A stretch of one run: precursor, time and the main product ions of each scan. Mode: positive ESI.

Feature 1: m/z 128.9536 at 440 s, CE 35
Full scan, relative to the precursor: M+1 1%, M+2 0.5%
61.974, 13; 62.982, 55; 120.908, 1; 128.954, 100

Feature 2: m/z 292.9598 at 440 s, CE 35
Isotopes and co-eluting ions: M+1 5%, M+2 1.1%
62.982, 3; 128.954, 100

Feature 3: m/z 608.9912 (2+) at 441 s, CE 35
104.993, 89; 105.996, 2; 128.954, 100; 186.996, 87; 187.999, 2; 234.919, 5;
268.999, 63; 270.003, 3; 292.961, 95; 293.964, 4; 316.922, 8; 374.964, 23;
375.968, 2; 398.926, 3; 433.006, 4; 456.968, 21; 538.971, 21; 539.974, 2;
620.975, 17; 621.977, 2; 702.978, 10; 784.980, 3

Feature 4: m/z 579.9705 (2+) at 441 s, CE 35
104.993, 51; 128.954, 100; 186.996, 46; 187.999, 2; 234.919, 18; 250.950, 2;
268.999, 33; 292.961, 42; 293.964, 2; 316.922, 61; 317.925, 2; 374.964, 8;
398.925, 28; 456.968, 6; 480.929, 17; 538.971, 7; 562.932, 12; 620.974, 5;
644.935, 12; 645.937, 2; 702.978, 2; 726.939, 6

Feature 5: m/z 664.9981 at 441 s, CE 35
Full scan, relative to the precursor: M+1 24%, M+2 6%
90.977, 3; 104.993, 91; 128.954, 3; 172.980, 8; 186.996, 97; 254.984, 25;
268.999, 100; 336.987, 4; 351.003, 11; 418.991, 23; 433.006, 35; 500.994, 4;
515.009, 3

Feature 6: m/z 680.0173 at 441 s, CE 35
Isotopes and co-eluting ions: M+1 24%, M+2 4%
104.993, 92; 105.996, 9; 128.954, 6; 186.996, 95; 187.999, 22; 269.000, 100;
270.003, 40; 292.961, 2; 351.003, 10; 352.006, 6; 433.006, 33; 434.010, 32;
515.010, 3; 516.013, 5

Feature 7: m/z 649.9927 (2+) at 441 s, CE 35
104.993, 98; 105.996, 2; 128.954, 85; 186.996, 98; 187.999, 3; 268.999, 79;
270.003, 4; 292.961, 100; 293.964, 4; 316.922, 2; 351.002, 2; 374.964, 27;
375.967, 2; 433.007, 5; 456.967, 21; 538.971, 20; 539.975, 2; 620.975, 16;
621.979, 2; 702.977, 11; 784.981, 6; 866.988, 2

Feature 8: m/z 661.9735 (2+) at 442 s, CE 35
104.993, 100; 128.954, 90; 186.996, 95; 234.919, 21; 268.999, 74; 270.003, 4;
292.961, 46; 316.922, 100; 317.925, 4; 374.964, 10; 398.925, 46; 433.006, 2;
456.967, 6; 480.929, 35; 538.970, 7; 562.932, 17; 620.974, 4; 644.935, 13;
702.980, 3; 726.939, 9; 808.942, 5; 890.948, 2

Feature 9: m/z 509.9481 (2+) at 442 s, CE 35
53.375, 2; 104.993, 14; 126.414, 2; 128.954, 100; 149.973, 2; 186.996, 12;
234.919, 19; 268.999, 5; 292.961, 15; 313.544, 2; 316.922, 41; 340.883, 14;
398.926, 17; 422.887, 8; 480.928, 13; 504.890, 7; 518.343, 2; 562.933, 8;
586.893, 7; 644.935, 7; 668.901, 3; 768.252, 2

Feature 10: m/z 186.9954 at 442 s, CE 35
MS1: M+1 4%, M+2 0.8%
104.993, 100

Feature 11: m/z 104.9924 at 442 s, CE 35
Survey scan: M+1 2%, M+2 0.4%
54.385, 4; 62.982, 13; 64.016, 100; 73.247, 4; 73.537, 5; 75.417, 4;
82.151, 5; 97.490, 4; 104.993, 55

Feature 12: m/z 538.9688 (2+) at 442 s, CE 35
104.993, 3; 128.954, 100; 186.996, 2; 234.919, 1; 269.000, 2; 292.961, 64;
316.922, 4; 374.964, 12; 398.926, 1; 456.968, 4

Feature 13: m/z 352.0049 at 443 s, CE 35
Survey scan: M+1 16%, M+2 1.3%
104.993, 100; 105.996, 24; 186.996, 47; 187.999, 31; 268.999, 5; 270.003, 9

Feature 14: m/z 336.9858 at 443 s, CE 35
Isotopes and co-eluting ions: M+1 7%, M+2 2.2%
90.977, 13; 104.993, 100; 172.980, 16; 186.996, 52; 254.984, 6; 268.999, 4

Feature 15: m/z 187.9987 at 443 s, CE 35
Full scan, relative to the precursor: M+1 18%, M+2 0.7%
104.993, 100; 105.996, 82

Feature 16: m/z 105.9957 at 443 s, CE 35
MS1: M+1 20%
52.187, 14; 54.458, 12; 57.389, 14; 59.809, 14; 64.016, 100; 65.546, 12;
69.668, 13; 84.988, 11; 99.131, 13; 101.472, 13

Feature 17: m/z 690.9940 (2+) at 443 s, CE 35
104.993, 98; 128.954, 87; 186.996, 100; 187.999, 3; 234.919, 5; 268.999, 90;
270.003, 5; 292.961, 100; 293.964, 4; 316.922, 10; 351.003, 3; 374.964, 28;
398.925, 4; 433.006, 7; 456.968, 22; 480.930, 3; 515.010, 2; 538.971, 20;
620.974, 13; 702.978, 10; 784.981, 7; 866.985, 2

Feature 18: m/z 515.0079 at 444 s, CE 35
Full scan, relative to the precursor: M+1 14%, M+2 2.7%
104.993, 85; 186.996, 73; 269.000, 100; 351.003, 3; 433.007, 2

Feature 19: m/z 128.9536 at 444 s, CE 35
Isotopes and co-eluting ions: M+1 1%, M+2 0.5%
61.974, 15; 62.982, 55; 128.954, 100

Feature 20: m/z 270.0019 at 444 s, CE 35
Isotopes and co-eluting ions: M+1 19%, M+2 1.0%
62.982, 2; 104.993, 100; 105.996, 42; 186.996, 7; 187.999, 11

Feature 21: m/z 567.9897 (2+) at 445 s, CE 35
104.993, 85; 105.996, 1; 128.954, 100; 186.996, 84; 187.999, 3; 269.000, 59;
270.003, 3; 292.961, 91; 293.964, 4; 316.922, 2; 351.003, 1; 374.964, 23;
375.968, 1; 433.006, 4; 456.968, 21; 457.970, 2; 538.971, 25; 539.975, 3;
620.975, 18; 621.978, 2; 702.977, 7; 784.982, 1

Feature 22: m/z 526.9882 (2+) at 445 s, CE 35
104.993, 74; 105.996, 1; 128.954, 100; 186.996, 71; 187.999, 2; 234.919, 1;
269.000, 54; 270.003, 3; 292.961, 77; 293.964, 4; 316.922, 3; 351.003, 1;
374.964, 21; 375.968, 1; 433.006, 4; 456.968, 19; 457.971, 2; 538.971, 23;
539.974, 2; 620.974, 11; 621.979, 1; 702.978, 3

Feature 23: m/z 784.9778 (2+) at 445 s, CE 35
104.993, 9; 128.954, 100; 186.996, 9; 268.999, 10; 292.961, 91; 316.922, 7;
374.964, 23; 398.926, 3; 456.968, 28; 480.929, 2; 538.971, 37; 562.932, 2;
620.974, 15; 644.935, 1; 702.978, 2

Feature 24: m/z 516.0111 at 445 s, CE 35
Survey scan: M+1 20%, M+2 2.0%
104.993, 100; 105.996, 12; 128.954, 14; 186.996, 74; 187.999, 21; 269.000, 89;
270.003, 44; 292.961, 5; 351.003, 2; 352.006, 2; 434.010, 1

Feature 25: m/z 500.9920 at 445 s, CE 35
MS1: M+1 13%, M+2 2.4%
90.977, 6; 104.993, 100; 172.980, 10; 186.996, 69; 254.984, 36; 268.999, 77;
351.002, 1; 418.990, 1

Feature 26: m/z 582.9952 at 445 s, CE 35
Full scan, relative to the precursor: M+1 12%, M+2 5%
90.977, 4; 104.993, 98; 128.954, 3; 172.980, 8; 186.996, 86; 254.984, 33;
268.999, 100; 336.987, 3; 351.003, 5; 418.991, 9; 433.006, 10

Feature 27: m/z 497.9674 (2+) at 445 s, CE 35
104.993, 20; 128.954, 100; 129.958, 2; 186.996, 16; 234.919, 13; 250.950, 3;
268.999, 10; 292.961, 32; 293.965, 2; 316.922, 24; 332.953, 2; 374.964, 7;
398.925, 9; 456.967, 5; 480.929, 7; 538.972, 4; 562.932, 5; 620.973, 1;
644.935, 2

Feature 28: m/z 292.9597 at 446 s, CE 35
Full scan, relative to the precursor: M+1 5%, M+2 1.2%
62.982, 3; 128.954, 100

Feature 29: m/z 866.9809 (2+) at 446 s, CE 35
104.993, 7; 128.954, 93; 186.996, 8; 268.999, 9; 292.961, 100; 316.922, 4;
374.964, 26; 398.925, 3; 456.967, 24; 480.928, 2; 538.971, 38; 562.932, 1;
620.974, 32; 644.935, 1; 702.977, 10; 784.981, 1

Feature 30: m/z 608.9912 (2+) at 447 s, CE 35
104.993, 84; 128.954, 100; 186.996, 84; 187.999, 3; 234.919, 9; 250.950, 4;
268.999, 63; 270.003, 3; 292.961, 87; 293.964, 4; 316.922, 16; 374.964, 24;
398.926, 5; 433.006, 4; 456.967, 20; 466.913, 3; 480.928, 3; 538.971, 20;
539.974, 2; 620.974, 17; 702.977, 11; 784.981, 5

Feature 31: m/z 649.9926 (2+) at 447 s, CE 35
104.993, 100; 128.954, 86; 186.996, 99; 188.000, 2; 268.999, 78; 270.002, 4;
292.961, 100; 293.964, 4; 316.922, 5; 340.882, 2; 351.004, 2; 374.964, 27;
398.925, 2; 433.007, 5; 456.885, 2; 456.968, 24; 457.971, 2; 538.971, 19;
620.974, 17; 702.978, 12; 703.979, 2; 784.980, 7

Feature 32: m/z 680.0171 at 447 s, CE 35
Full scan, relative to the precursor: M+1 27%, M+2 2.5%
104.993, 96; 105.996, 9; 128.954, 11; 186.996, 97; 187.999, 21; 268.999, 100;
270.003, 41; 284.974, 1; 292.961, 3; 351.003, 11; 352.006, 6; 433.006, 35;
434.010, 35; 515.009, 4; 516.013, 6

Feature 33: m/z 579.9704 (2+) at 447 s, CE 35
104.993, 47; 128.954, 100; 144.928, 2; 186.996, 43; 234.919, 18; 250.950, 4;
268.999, 32; 292.961, 40; 293.964, 2; 316.922, 60; 317.926, 3; 332.954, 3;
340.883, 2; 374.964, 7; 398.926, 25; 456.968, 6; 480.929, 17; 538.970, 7;
562.932, 10; 620.975, 4; 644.936, 11; 726.939, 5

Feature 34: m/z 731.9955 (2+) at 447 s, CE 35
104.993, 87; 128.954, 79; 144.928, 6; 186.996, 91; 187.999, 4; 268.999, 100;
292.961, 84; 293.965, 3; 316.923, 6; 340.884, 5; 351.003, 7; 374.965, 28;
398.925, 3; 422.887, 5; 433.006, 17; 446.848, 5; 456.967, 19; 515.006, 4;
538.969, 17; 620.974, 12; 702.980, 12; 784.979, 5

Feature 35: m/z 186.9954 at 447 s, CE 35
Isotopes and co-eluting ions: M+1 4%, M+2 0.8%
104.993, 100

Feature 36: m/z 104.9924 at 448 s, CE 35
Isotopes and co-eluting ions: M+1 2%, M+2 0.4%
62.982, 24; 64.016, 100; 92.952, 8; 101.858, 9; 104.993, 64

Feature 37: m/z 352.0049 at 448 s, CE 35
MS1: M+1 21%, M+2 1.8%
104.993, 100; 105.996, 24; 128.954, 3; 186.996, 46; 187.999, 31; 268.999, 5;
270.003, 9

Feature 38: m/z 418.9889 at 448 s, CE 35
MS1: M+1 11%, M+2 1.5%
57.070, 3; 71.086, 5; 85.101, 3; 90.977, 11; 104.993, 100; 128.954, 3;
144.928, 2; 149.024, 9; 172.980, 14; 186.996, 61; 254.984, 16; 268.999, 19;
379.846, 1

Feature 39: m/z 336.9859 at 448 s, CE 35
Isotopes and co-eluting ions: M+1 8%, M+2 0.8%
59.049, 2; 90.977, 14; 103.076, 1; 104.993, 100; 172.980, 15; 186.996, 53;
254.983, 8; 268.999, 4

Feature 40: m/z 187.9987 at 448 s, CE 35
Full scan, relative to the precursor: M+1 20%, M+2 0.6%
69.337, 1; 86.789, 2; 104.993, 100; 105.996, 80; 135.244, 2

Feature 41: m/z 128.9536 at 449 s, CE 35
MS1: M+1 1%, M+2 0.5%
61.974, 14; 62.982, 58; 112.112, 1; 128.954, 100

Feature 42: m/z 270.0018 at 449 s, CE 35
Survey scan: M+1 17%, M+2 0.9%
62.982, 4; 64.938, 1; 71.024, 1; 71.092, 1; 104.993, 100; 105.996, 45;
128.954, 7; 144.928, 1; 186.957, 1; 186.996, 6; 187.999, 11

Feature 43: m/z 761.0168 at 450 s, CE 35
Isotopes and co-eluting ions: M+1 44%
104.993, 89; 200.138, 59; 268.999, 100; 308.964, 69; 323.396, 62; 346.795, 66;
433.004, 95; 469.204, 64; 478.235, 63; 479.815, 64; 570.394, 58; 596.752, 68;
617.197, 82; 634.258, 68; 683.862, 56; 702.880, 67; 709.617, 61; 747.452, 62

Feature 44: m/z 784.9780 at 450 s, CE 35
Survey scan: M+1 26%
68.940, 38; 69.103, 34; 79.016, 37; 79.980, 39; 128.954, 100; 144.928, 45;
246.011, 38; 277.958, 38; 292.961, 57; 337.926, 38; 573.267, 49; 617.202, 41;
637.611, 43

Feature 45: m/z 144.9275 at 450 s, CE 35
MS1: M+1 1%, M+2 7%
59.895, 3; 62.929, 3; 62.982, 39; 70.072, 3; 72.045, 5; 91.953, 3;
136.955, 3; 139.000, 3; 144.928, 100

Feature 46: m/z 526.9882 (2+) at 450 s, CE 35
51.646, 3; 56.580, 3; 58.172, 3; 70.238, 3; 71.224, 3; 71.472, 3;
89.785, 3; 91.623, 3; 128.954, 33; 144.178, 3; 144.927, 3; 202.387, 3;
204.049, 3; 233.567, 3; 234.918, 12; 263.972, 4; 291.946, 3; 340.883, 100;
358.893, 6; 461.425, 3; 525.429, 4; 986.686, 4

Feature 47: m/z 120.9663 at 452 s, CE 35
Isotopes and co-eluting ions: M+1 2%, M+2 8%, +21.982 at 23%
59.049, 35; 62.982, 100; 80.050, 59; 101.976, 35

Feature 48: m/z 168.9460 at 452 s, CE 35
62.982, 14; 96.045, 5; 128.954, 100

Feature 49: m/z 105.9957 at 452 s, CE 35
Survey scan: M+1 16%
57.715, 82; 60.924, 74; 67.638, 79; 77.659, 76; 80.078, 100; 94.332, 83;
101.338, 87

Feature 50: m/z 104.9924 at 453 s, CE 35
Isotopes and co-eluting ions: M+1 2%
50.311, 43; 56.956, 48; 64.016, 100

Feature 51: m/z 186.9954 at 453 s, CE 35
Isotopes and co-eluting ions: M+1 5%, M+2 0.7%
60.888, 1; 66.939, 1; 85.937, 1; 104.993, 100; 128.954, 6

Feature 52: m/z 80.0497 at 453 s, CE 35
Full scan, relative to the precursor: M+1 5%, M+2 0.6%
53.039, 9; 80.050, 100

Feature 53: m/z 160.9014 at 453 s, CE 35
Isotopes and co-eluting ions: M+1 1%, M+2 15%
72.081, 12; 78.956, 12; 81.948, 10; 157.102, 9; 160.902, 100

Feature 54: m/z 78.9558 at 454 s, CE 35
52.645, 17; 59.128, 16; 61.326, 16; 63.998, 100; 67.621, 16; 68.798, 20;
74.550, 17; 78.956, 35

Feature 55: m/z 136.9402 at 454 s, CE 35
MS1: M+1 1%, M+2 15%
52.032, 31; 63.885, 32; 68.046, 29; 81.070, 100; 95.086, 49; 119.036, 69

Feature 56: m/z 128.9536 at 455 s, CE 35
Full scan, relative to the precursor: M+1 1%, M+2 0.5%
61.974, 16; 62.982, 64; 74.911, 7; 128.954, 100

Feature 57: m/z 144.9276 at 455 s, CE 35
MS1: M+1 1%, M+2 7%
59.160, 10; 62.218, 12; 62.982, 11; 66.405, 9; 71.862, 9; 72.045, 12;
120.770, 10; 144.928, 100

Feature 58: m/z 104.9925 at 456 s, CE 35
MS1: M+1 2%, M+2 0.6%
52.313, 66; 61.182, 61; 64.016, 100; 67.935, 72; 70.128, 63

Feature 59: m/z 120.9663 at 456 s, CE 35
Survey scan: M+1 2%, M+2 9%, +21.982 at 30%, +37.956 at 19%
51.527, 43; 59.508, 46; 64.811, 48; 70.983, 48; 80.050, 100; 112.121, 52;
118.634, 60

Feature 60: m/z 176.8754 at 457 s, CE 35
50.502, 18; 51.757, 17; 52.729, 17; 55.043, 17; 60.425, 19; 61.557, 17;
66.240, 16; 70.571, 19; 74.099, 17; 113.702, 17; 116.374, 17; 133.290, 17;
176.876, 100

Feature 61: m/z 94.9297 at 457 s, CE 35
50.075, 43; 53.998, 67; 80.102, 42; 94.930, 100

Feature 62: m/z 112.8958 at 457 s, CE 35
50.848, 57; 54.854, 55; 61.146, 59; 65.199, 55; 71.237, 52; 92.191, 53;
103.417, 65; 112.896, 100

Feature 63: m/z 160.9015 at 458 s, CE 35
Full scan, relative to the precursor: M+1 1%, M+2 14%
61.986, 10; 80.051, 11; 83.038, 11; 160.902, 100

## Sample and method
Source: Vibrio cholerae
Instrument: Thermo Fusion Orbitrap
Sample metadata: material: bacterial cells; genotype: wild type; method: hilic pos; strain: N16961 background; sample source: Bacterial origin
Project: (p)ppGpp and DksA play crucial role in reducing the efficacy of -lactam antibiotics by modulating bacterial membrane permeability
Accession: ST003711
